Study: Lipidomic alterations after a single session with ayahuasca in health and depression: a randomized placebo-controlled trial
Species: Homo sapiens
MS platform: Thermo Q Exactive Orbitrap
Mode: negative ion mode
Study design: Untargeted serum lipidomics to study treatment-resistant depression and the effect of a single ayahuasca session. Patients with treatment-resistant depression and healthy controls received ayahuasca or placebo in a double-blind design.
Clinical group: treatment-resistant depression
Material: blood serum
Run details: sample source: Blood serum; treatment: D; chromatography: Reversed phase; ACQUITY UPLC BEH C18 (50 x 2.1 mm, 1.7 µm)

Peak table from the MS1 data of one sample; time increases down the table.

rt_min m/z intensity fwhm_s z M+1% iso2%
5.42 248.0800 1.2e5 25 - - -
5.42 408.8698 1.2e5 4 - - -
5.42 159.9788 1.1e5 9 - - -
5.42 241.1808 1.1e5 24 - - -
5.42 285.2074 9.1e4 14 - - -
5.42 452.0720 8.9e4 5 - - -
5.43 116.9286 3.5e5 17 - - -
5.43 467.2861 3.0e5 29 - - -
5.43 118.9182 2.6e5 207 - - -
5.43 213.0256 2.2e5 17 - - -
5.43 313.1652 1.2e5 30 - - -
5.43 245.1030 1.1e5 5 - - -
5.43 194.9280 9.7e4 67 - - -
5.43 542.2999 9.6e4 6 - - -
5.43 298.1565 8.3e4 4 - - -
5.44 242.2207 3.1e5 82 - - -
5.44 282.9712 2.0e5 10 - - -
5.44 318.0367 1.4e5 19 - - -
5.44 413.2207 1.4e5 17 - - -
5.44 241.1446 1.3e5 7 - - -
5.44 257.1030 1.2e5 72 - - -
5.44 412.9502 1.1e5 15 - - -
5.44 661.5266 1.0e5 5 - - -
5.44 522.2391 1.0e5 33 - - -
5.44 140.9863 1.0e5 34 - - -
5.44 139.0070 9.8e4 7 - - -
5.44 178.0955 9.6e4 39 - - -
5.44 188.0104 8.6e4 12 - - -
5.46 390.3143 4.3e5 6 - - -
5.46 392.2657 3.3e5 6 - - -
5.46 389.0885 2.8e5 5 - - -
5.46 265.1480 2.1e5 10 - - -
5.46 337.2360 1.9e5 92 - - -
5.46 157.0505 1.6e5 12 - - -
5.46 372.2752 1.5e5 5 - - -
5.46 257.1395 1.5e5 7 - - -
5.46 183.0330 1.4e5 6 - - -
5.46 381.3374 1.3e5 33 - - -
5.46 369.3009 1.1e5 68 - - -
5.46 213.1135 1.0e5 26 - - -
5.46 223.0278 1.0e5 9 - - -
5.46 185.0278 9.4e4 10 - - -
5.46 471.2629 9.0e4 11 - - -
5.46 319.0334 8.6e4 4 - - -
5.47 618.2986 5.3e5 6 1 43 -
5.47 280.9741 4.5e5 8 - - -
5.47 591.2798 3.6e5 6 1 49 72
5.47 513.3021 3.3e5 6 1 45 41
5.47 141.0225 3.0e5 34 - - -
5.47 541.3231 2.5e5 8 1 30 -
5.47 496.3132 2.4e5 7 1 52 -
5.47 585.5096 2.4e5 4 - - -
5.47 531.2845 2.2e5 5 - - -
5.47 445.2580 2.1e5 6 - - -
5.47 280.2364 1.8e5 18 - - -
5.47 510.3286 1.6e5 8 - - -
5.47 221.9994 1.6e5 20 - - -
5.47 217.1080 1.5e5 9 - - -
5.47 201.0768 1.5e5 26 - - -
5.47 140.9719 1.5e5 35 - - -
5.47 842.5908 1.4e5 11 - - -
5.47 341.1962 1.4e5 17 - - -
5.47 329.1605 1.4e5 19 - - -
5.47 173.0455 1.2e5 16 - - -
5.47 171.0663 1.1e5 36 - - -
5.47 359.2076 1.1e5 6 - - -
5.47 243.1601 1.1e5 117 - - -
5.47 423.3844 1.1e5 25 - - -
5.47 156.9808 1.1e5 15 - - -
5.47 445.2420 1.1e5 12 - - -
5.47 136.8630 1.0e5 9 - - -
5.47 254.9067 1.0e5 4 - - -
5.47 145.0869 9.6e4 6 - - -
5.47 568.9478 9.0e4 22 - - -
5.47 331.1761 8.8e4 24 - - -
5.47 128.0046 8.3e4 8 - - -
5.48 453.2886 2.1e5 8 - - -
5.48 351.2207 2.0e5 15 - - -
5.48 207.0121 2.0e5 10 - - -
5.48 483.3102 1.4e5 5 - - -
5.48 327.2539 1.2e5 30 - - -
5.48 327.1807 1.2e5 30 - - -
5.48 132.9235 1.2e5 88 - - -
5.48 425.0535 1.1e5 3 - - -
5.48 403.1970 1.0e5 20 - - -
5.48 343.1763 9.6e4 10 - - -
5.48 283.1917 8.5e4 12 - - -
5.49 389.4929 2.2e5 7 - - -
5.49 614.9843 1.5e5 40 - - -
5.49 818.5833 1.4e5 8 - - -
5.49 317.1604 1.3e5 10 - - -
5.49 246.9943 1.3e5 10 - - -
5.49 271.2281 1.2e5 23 - - -
5.49 492.2469 1.2e5 15 - - -
5.49 387.2025 9.3e4 74 - - -
5.49 149.0607 9.2e4 12 - - -
5.49 231.0873 9.0e4 45 - - -
5.49 183.0047 8.4e4 25 - - -
5.50 159.9756 2.7e5 9 - - -
5.50 141.0111 2.7e5 23 - - -
5.50 252.9787 2.4e5 12 - - -
5.50 116.9209 1.9e5 15 - - -
5.50 234.1579 1.8e5 29 - - -
5.50 188.9719 1.2e5 23 - - -
5.50 417.3224 1.1e5 8 - - -
5.50 259.1188 1.0e5 50 - - -
5.50 194.9059 8.4e4 5 - - -
5.52 113.0608 1.1e5 158 - - -
5.52 211.9313 9.8e4 3 - - -
5.55 217.0876 1.4e5 19 - - -
5.55 490.8735 8.4e4 6 - - -
5.56 257.2395 1.2e5 17 - - -
5.56 245.1030 9.0e4 6 - - -
5.57 230.0280 1.0e5 83 - - -
5.60 216.9943 2.8e5 11 - - -
5.60 146.9610 1.5e5 5 - - -
5.60 146.9183 8.4e4 75 - - -
5.61 257.1397 9.8e4 8 - - -
5.64 660.3491 1.1e5 8 - - -
5.65 234.9287 9.1e4 55 - - -
5.67 345.1555 9.3e4 21 - - -
5.68 217.0140 3.3e5 6 - - -
5.68 216.9197 1.4e5 5 - - -
5.68 300.0808 9.5e4 12 - - -
5.71 375.2935 1.1e5 43 - - -
5.72 513.3033 8.9e4 10 - - -
5.72 508.8129 8.6e4 17 - - -
5.72 387.2026 8.5e4 35 - - -
5.73 311.2955 8.7e4 16 - - -
5.73 211.9313 8.4e4 10 - - -
5.74 415.3065 2.3e5 7 - - -
5.74 271.1188 9.1e4 30 - - -
5.74 237.9505 8.5e4 18 - - -
5.76 301.0106 1.1e5 72 - - -
5.76 597.2174 1.0e5 17 - - -
5.76 616.3259 8.4e4 16 - - -
5.77 122.0329 1.0e5 26 - - -
5.77 316.9249 9.0e4 14 - - -
5.78 689.5577 2.0e5 7 1 67 -
5.78 421.2990 1.5e5 6 - - -
5.78 216.9885 1.4e5 10 - - -
5.78 425.2762 1.0e5 5 - - -
5.78 352.9486 9.8e4 15 - - -
5.78 131.0350 9.7e4 13 - - -
5.78 375.1660 8.5e4 9 - - -
5.78 293.9454 8.4e4 5 - - -
5.79 190.8945 1.8e5 97 - - -
5.79 424.8562 1.2e5 91 - - -
5.80 401.2181 9.8e4 44 - - -
5.80 229.1079 9.2e4 28 - - -
5.82 146.9598 1.8e5 26 - - -
5.82 187.1339 8.5e4 18 - - -
5.83 140.9734 1.4e5 13 - - -
5.83 149.0607 8.3e4 12 - - -
5.84 188.8975 3.1e5 117 - - -
5.84 246.9942 1.1e5 12 - - -
5.84 218.9632 1.0e5 22 - - -
5.85 141.0614 1.4e5 43 - - -
5.85 457.9982 1.1e5 26 - - -
5.87 217.0135 3.3e5 9 - - -
5.87 318.0368 1.0e5 20 - - -
5.87 597.2175 9.7e4 28 - - -
5.88 237.9505 9.0e4 25 - - -
5.89 178.9631 1.1e5 37 - - -
5.89 171.0200 8.8e4 30 - - -
5.90 300.0808 9.7e4 4 - - -
5.91 125.9000 1.2e5 41 - - -
5.93 465.2796 1.2e5 33 - - -
5.93 412.9502 9.1e4 10 - - -
5.95 146.9606 1.6e5 21 - - -
5.95 216.9191 1.5e5 13 - - -
5.95 285.2072 8.7e4 6 - - -
5.96 428.9147 1.2e5 14 - - -
5.96 300.2626 8.8e4 14 - - -
5.97 217.0140 3.1e5 6 - - -
5.97 141.0223 2.4e5 31 - - -
5.97 391.3157 1.1e5 74 - - -
5.97 298.2467 8.4e4 9 - - -
5.99 139.0230 9.7e4 14 - - -
5.99 178.0954 9.7e4 21 - - -
6.00 141.0111 2.6e5 22 - - -
6.00 286.9508 8.8e4 39 - - -
6.00 211.9312 8.8e4 14 - - -
6.00 283.1914 8.7e4 13 - - -
6.01 415.3064 1.8e5 8 - - -
6.03 309.2799 3.2e5 7 - - -
6.03 396.1461 8.6e4 23 - - -
6.05 146.9601 1.9e5 14 - - -
6.05 469.8851 1.8e5 115 - - -
6.05 274.9621 9.2e4 22 - - -
6.05 149.0093 8.6e4 9 - - -
6.06 186.1136 1.2e5 61 - - -
6.06 217.0902 1.1e5 4 - - -
6.06 279.0391 9.0e4 15 - - -
6.07 248.0798 1.2e5 41 - - -
6.07 492.2467 8.7e4 16 - - -
6.08 410.1621 8.8e4 15 - - -
6.10 217.0133 3.1e5 8 - - -
6.10 141.0223 2.6e5 46 - - -
6.10 146.9720 1.9e5 117 - - -
